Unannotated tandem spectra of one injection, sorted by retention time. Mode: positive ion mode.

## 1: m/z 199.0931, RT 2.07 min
99.0807: 119, 141.0891: 71, 153.0536: 57, 153.0908: 104, 154.0897: 65, 155.0363: 60, 161.0261: 92, 163.0698: 62, 165.0854: 86, 165.9993: 80, 166.0611: 116, 167.0539: 89, 176.0080: 62, 181.0858: 202, 183.0107: 60, 197.0051: 71, 197.0724: 89, 199.0918: 1000

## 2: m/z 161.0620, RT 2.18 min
105.0262: 20, 113.0339: 34, 117.0365: 31, 118.0823: 20, 121.0980: 21, 125.0515: 20, 125.0780: 16, 126.0409: 56, 135.0455: 15, 138.0385: 20, 139.0290: 52, 139.0488: 151, 141.9573: 22, 143.0700: 20, 147.0487: 24, 148.0542: 105, 161.0623: 1000

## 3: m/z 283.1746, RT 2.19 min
89.0543: 897, 90.0604: 47, 133.0825: 1000, 134.0866: 67, 137.0552: 79, 177.1093: 322, 178.1232: 53, 195.1165: 100, 205.1263: 57, 221.0662: 48, 221.1377: 45, 234.0733: 51, 239.1457: 124, 245.0713: 44, 248.1933: 44, 265.1307: 51, 281.1319: 86

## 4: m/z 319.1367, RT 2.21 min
167.0397: 39, 170.0201: 48, 170.0738: 37, 173.1164: 62, 186.0369: 69, 207.0577: 44, 209.0274: 80, 231.1534: 47, 252.9327: 44, 261.1306: 125, 273.0962: 37, 281.0977: 48, 283.1746: 39, 288.0870: 44, 300.2063: 41, 303.1484: 58, 317.1207: 148, 319.1363: 1000

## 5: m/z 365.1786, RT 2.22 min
135.0396: 24, 184.0705: 22, 185.0804: 57, 195.0806: 45, 206.9953: 25, 209.0813: 25, 219.1039: 29, 259.0386: 28, 263.1860: 25, 275.1019: 22, 277.0771: 29, 283.0897: 28, 324.1996: 29, 347.1084: 22, 347.1663: 433, 348.1689: 52, 363.1691: 36, 365.1789: 1000

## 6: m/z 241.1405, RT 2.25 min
115.0706: 72, 118.0738: 82, 127.1023: 106, 137.0834: 69, 142.0493: 74, 149.0583: 61, 150.0952: 66, 163.0240: 69, 163.0704: 66, 164.0730: 77, 167.0258: 69, 167.1074: 61, 210.0245: 80, 222.1151: 77, 225.1347: 85, 237.0404: 72, 239.1946: 77, 241.1388: 1000

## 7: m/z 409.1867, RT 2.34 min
139.0364: 306, 149.0494: 365, 167.0667: 365, 181.0455: 329, 184.0674: 318, 197.0920: 494, 201.0472: 424, 210.0806: 341, 211.0972: 353, 233.0860: 318, 239.1182: 353, 257.1106: 306, 271.0983: 329, 282.0050: 412, 294.0903: 329, 345.0884: 529, 391.2082: 318, 407.1865: 1000

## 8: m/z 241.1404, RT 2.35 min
105.0334: 34, 113.0535: 43, 124.0344: 37, 125.0950: 40, 126.0499: 116, 129.0583: 41, 143.0501: 49, 150.0969: 41, 152.1006: 34, 163.0684: 70, 165.0772: 47, 167.1058: 39, 174.1346: 39, 191.0511: 34, 195.0557: 53, 222.0749: 60, 224.0505: 50, 241.1394: 1000

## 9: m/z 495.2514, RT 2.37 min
127.0369: 56, 181.0497: 114, 234.0931: 55, 238.9930: 55, 241.1368: 56, 251.0918: 64, 251.1254: 429, 252.1270: 59, 265.1283: 73, 267.1236: 192, 281.1316: 61, 317.1347: 127, 321.1227: 61, 337.1030: 73, 435.2227: 1000, 436.2221: 320, 437.2288: 58, 495.2476: 197

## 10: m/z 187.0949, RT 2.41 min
81.0648: 96, 95.0816: 214, 96.0841: 63, 101.0243: 60, 105.9202: 58, 123.0752: 970, 124.0808: 139, 125.0840: 58, 141.0864: 663, 151.0741: 710, 163.0292: 71, 163.1125: 55, 164.0607: 73, 164.1133: 55, 165.0522: 78, 169.0852: 383, 181.1233: 60, 187.0923: 1000

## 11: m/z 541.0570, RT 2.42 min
156.0091: 298, 181.0507: 70, 267.1573: 43, 271.0319: 1000, 272.0324: 138, 273.0242: 100, 283.1511: 237, 284.1593: 47, 337.0977: 49, 479.2498: 380, 480.2500: 85, 539.2809: 66

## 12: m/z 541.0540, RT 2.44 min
156.0105: 340, 181.0459: 192, 225.1064: 92, 269.1338: 85, 271.0317: 1000, 271.1277: 98, 272.0326: 145, 281.1348: 498, 282.1457: 177, 283.1505: 694, 337.1021: 145, 338.1111: 105, 366.1379: 94, 386.0657: 79, 409.0868: 77, 479.2448: 412, 481.2416: 94, 539.2849: 263

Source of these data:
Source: Homo sapiens
Instrument: maXis
Clinical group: healthy
Material: skin
Project: DrugMetabolism
Repository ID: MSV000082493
